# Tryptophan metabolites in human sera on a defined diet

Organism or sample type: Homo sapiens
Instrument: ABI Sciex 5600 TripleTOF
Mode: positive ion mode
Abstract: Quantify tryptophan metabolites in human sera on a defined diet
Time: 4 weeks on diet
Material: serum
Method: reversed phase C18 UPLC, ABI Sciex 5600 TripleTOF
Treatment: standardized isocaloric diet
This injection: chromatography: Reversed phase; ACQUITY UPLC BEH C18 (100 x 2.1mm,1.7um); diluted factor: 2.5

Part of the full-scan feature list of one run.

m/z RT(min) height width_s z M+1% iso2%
411.247 11.92 3.1e2 9 - - -
343.250 11.92 2.6e2 25 - - -
423.250 12.00 1.5e2 18 - - -
240.221 12.00 1.1e2 14 - - -
363.117 12.00 1.1e2 46 - - -
296.292 12.00 7.0e1 21 - - -
163.091 12.04 9.6e1 30 - - -
338.234 12.08 2.3e2 16 - - -
171.116 12.08 1.6e2 21 - - -
365.236 12.08 1.2e2 64 - - -
155.096 12.08 8.2e1 14 - - -
220.136 12.11 3.2e2 41 - - -
393.344 12.11 2.7e2 18 - - -
193.141 12.11 2.7e2 9 - - -
221.177 12.11 2.5e2 21 - - -
277.246 12.11 2.3e2 21 - - -
218.132 12.11 2.3e2 18 - - -
139.124 12.11 2.2e2 18 - - -
293.167 12.11 1.8e2 25 - - -
121.112 12.11 1.8e2 32 - - -
179.159 12.11 1.7e2 11 - - -
225.174 12.11 1.6e2 18 - - -
144.078 12.11 1.5e2 21 - - -
295.219 12.11 1.5e2 25 - - -
367.253 12.11 1.4e2 32 - - -
140.105 12.11 1.3e2 30 - - -
244.216 12.11 1.2e2 23 - - -
208.966 12.11 1.2e2 18 - - -
157.100 12.11 1.1e2 21 - - -
235.157 12.11 1.0e2 25 - - -
337.240 12.11 9.7e1 25 - - -
91.512 12.11 9.6e1 25 - - -
221.210 12.11 9.4e1 21 - - -
255.260 12.11 8.8e1 16 - - -
81.075 12.11 8.6e1 21 - - -
104.017 12.11 8.1e1 21 - - -
334.272 12.15 2.8e2 23 - - -
336.168 12.15 1.6e2 48 - - -
215.147 12.15 1.4e2 18 - - -
214.110 12.15 9.7e1 18 - - -
445.423 12.15 9.4e1 14 - - -
125.976 12.15 9.2e1 32 - - -
85.001 12.15 7.0e1 23 - - -
273.198 12.19 3.7e2 25 - - -
114.981 12.19 3.6e2 16 - - -
300.178 12.19 3.5e2 53 - - -
370.302 12.19 3.4e2 30 - - -
279.125 12.19 3.3e2 16 - - -
381.323 12.19 3.3e2 9 - - -
186.974 12.19 2.7e2 18 - - -
113.972 12.19 2.6e2 21 - - -
207.194 12.19 2.6e2 21 - - -
97.962 12.19 2.5e2 32 - - -
190.952 12.19 2.5e2 16 - - -
149.107 12.19 2.4e2 18 - - -
465.302 12.19 2.4e2 14 - - -
142.979 12.19 2.4e2 11 - - -
181.103 12.19 2.4e2 16 - - -
113.068 12.19 2.4e2 16 - - -
335.222 12.19 2.2e2 23 - - -
97.974 12.19 2.2e2 18 - - -
383.339 12.19 2.2e2 32 - - -
193.104 12.19 2.2e2 9 - - -
141.104 12.19 2.1e2 14 - - -
349.223 12.19 2.1e2 21 - - -
381.234 12.19 2.0e2 21 - - -
242.309 12.19 1.9e2 39 - - -
117.969 12.19 1.8e2 34 - - -
261.158 12.19 1.8e2 14 - - -
91.061 12.19 1.7e2 34 - - -
153.106 12.19 1.6e2 39 - - -
151.126 12.19 1.6e2 11 - - -
115.103 12.19 1.5e2 16 - - -
94.972 12.19 1.5e2 16 - - -
185.134 12.19 1.5e2 37 - - -
123.064 12.19 1.5e2 23 - - -
111.089 12.19 1.3e2 21 - - -
103.964 12.19 1.2e2 25 - - -
165.143 12.19 1.0e2 28 - - -
251.191 12.23 3.3e2 14 - - -
61.043 12.23 2.9e2 30 - - -
291.189 12.23 2.7e2 23 - - -
69.998 12.23 2.5e2 30 - - -
128.964 12.23 2.0e2 34 - - -
241.132 12.23 1.8e2 48 - - -
267.185 12.23 1.8e2 41 - - -
309.237 12.23 1.3e2 39 - - -
221.138 12.23 1.0e2 44 - - -
74.065 12.23 8.0e1 28 - - -
197.174 12.27 2.8e2 9 - - -
397.230 12.27 2.2e2 14 - - -
409.267 12.27 2.0e2 25 - - -
84.003 12.31 1.8e2 39 - - -
299.173 12.31 1.4e2 23 - - -
411.817 12.31 1.3e2 32 - - -
70.996 12.31 1.2e2 25 - - -
265.208 12.31 1.0e2 41 - - -
267.150 12.31 1.0e2 55 - - -
137.110 12.31 9.8e1 32 - - -
199.189 12.31 9.3e1 32 - - -
61.011 12.31 7.8e1 28 - - -
110.069 12.31 7.2e1 21 - - -
153.142 12.34 3.6e2 14 - - -
179.125 12.34 3.6e2 16 - - -
241.278 12.34 3.5e2 30 - - -
145.966 12.34 3.4e2 14 - - -
395.214 12.34 3.3e2 16 - - -
140.081 12.34 3.2e2 28 - - -
165.107 12.34 3.1e2 14 - - -
327.115 12.34 3.0e2 14 - - -
270.308 12.34 2.8e2 23 - - -
84.966 12.34 2.7e2 30 - - -
143.972 12.34 2.7e2 30 - - -
323.184 12.34 2.5e2 34 - - -
147.130 12.34 2.4e2 25 - - -
274.121 12.34 2.3e2 18 - - -
84.051 12.34 2.2e2 25 - - -
90.514 12.34 2.1e2 23 - - -
135.129 12.34 1.9e2 30 - - -
266.203 12.34 1.8e2 14 - - -
107.095 12.34 1.7e2 25 - - -
423.290 12.34 1.7e2 28 - - -
403.314 12.34 1.7e2 14 - - -
101.972 12.34 1.7e2 28 - - -
209.102 12.34 1.6e2 32 - - -
336.289 12.34 1.5e2 16 - - -
268.133 12.34 1.4e2 23 - - -
85.947 12.34 1.3e2 23 - - -
441.353 12.34 1.2e2 18 - - -
102.100 12.34 1.1e2 28 - - -
263.156 12.34 9.1e1 25 - - -
233.177 12.34 8.5e1 18 - - -
182.979 12.34 7.6e1 37 - - -
256.291 12.38 1.0e2 37 - - -
267.224 12.42 1.6e2 28 - - -
199.115 12.46 1.9e2 48 - - -
353.234 12.46 1.3e2 28 - - -
223.155 12.46 1.1e2 37 - - -
398.808 12.50 3.3e2 34 - - -
243.238 12.50 3.0e2 11 - - -
372.228 12.50 2.7e2 37 - - -
236.226 12.50 2.4e2 11 - - -
301.181 12.50 2.1e2 14 - - -
355.150 12.50 2.0e2 55 - - -
225.208 12.50 1.8e2 9 - - -
350.333 12.50 1.7e2 25 - - -
301.110 12.50 1.6e2 18 - - -
293.204 12.50 1.5e2 64 - - -
163.127 12.50 1.5e2 28 - - -
370.801 12.50 1.4e2 28 - - -
311.256 12.50 1.3e2 44 - - -
297.163 12.50 1.2e2 28 - - -
367.379 12.50 9.7e1 21 - - -
249.139 12.50 9.4e1 18 - - -
207.123 12.50 6.9e1 18 - - -
237.211 12.54 1.2e2 11 - - -
371.862 12.54 9.2e1 23 - - -
309.202 12.57 3.5e2 14 - - -
241.207 12.57 2.5e2 7 - - -
281.202 12.57 2.3e2 16 - - -
463.387 12.57 2.0e2 9 - - -
234.116 12.57 1.3e2 92 - - -
321.241 12.61 8.8e1 23 - - -
225.172 12.69 1.4e2 14 - - -
209.175 12.69 1.3e2 14 - - -
335.220 12.69 1.2e2 64 - - -
309.201 12.69 8.6e1 16 - - -
262.283 12.77 2.3e2 44 - - -
339.308 12.77 2.1e2 11 - - -
269.278 12.77 2.1e2 53 - - -
347.225 12.77 1.9e2 16 - - -
193.178 12.77 1.0e2 34 - - -
113.044 12.77 9.6e1 11 - - -
136.125 12.80 3.0e2 21 - - -
229.225 12.80 3.0e2 9 - - -
235.157 12.80 2.6e2 14 - - -
215.148 12.80 1.9e2 25 - - -
263.154 12.80 1.4e2 21 - - -
107.094 12.80 1.2e2 9 - - -
84.051 12.80 9.2e1 23 - - -
181.141 12.84 2.1e2 21 - - -
213.169 12.84 2.1e2 83 - - -
370.802 12.84 1.5e2 21 - - -
277.248 12.84 1.1e2 37 - - -
295.260 12.84 9.6e1 21 - - -
149.107 12.84 8.5e1 25 - - -
153.142 12.88 2.4e2 39 - - -
248.135 12.88 2.0e2 12 - - -
390.819 12.88 1.6e2 37 - - -
187.078 12.88 1.3e2 44 - - -
213.134 12.88 1.2e2 23 - - -
289.170 12.88 1.1e2 16 - - -
179.161 12.88 9.8e1 32 - - -
249.134 12.88 8.6e1 16 - - -
461.365 12.92 2.7e2 12 - - -
378.372 12.92 2.2e2 21 - - -
69.998 12.92 2.1e2 108 - - -
279.262 12.92 1.8e2 44 - - -
90.514 12.92 1.7e2 21 - - -
214.202 12.92 1.4e2 21 - - -
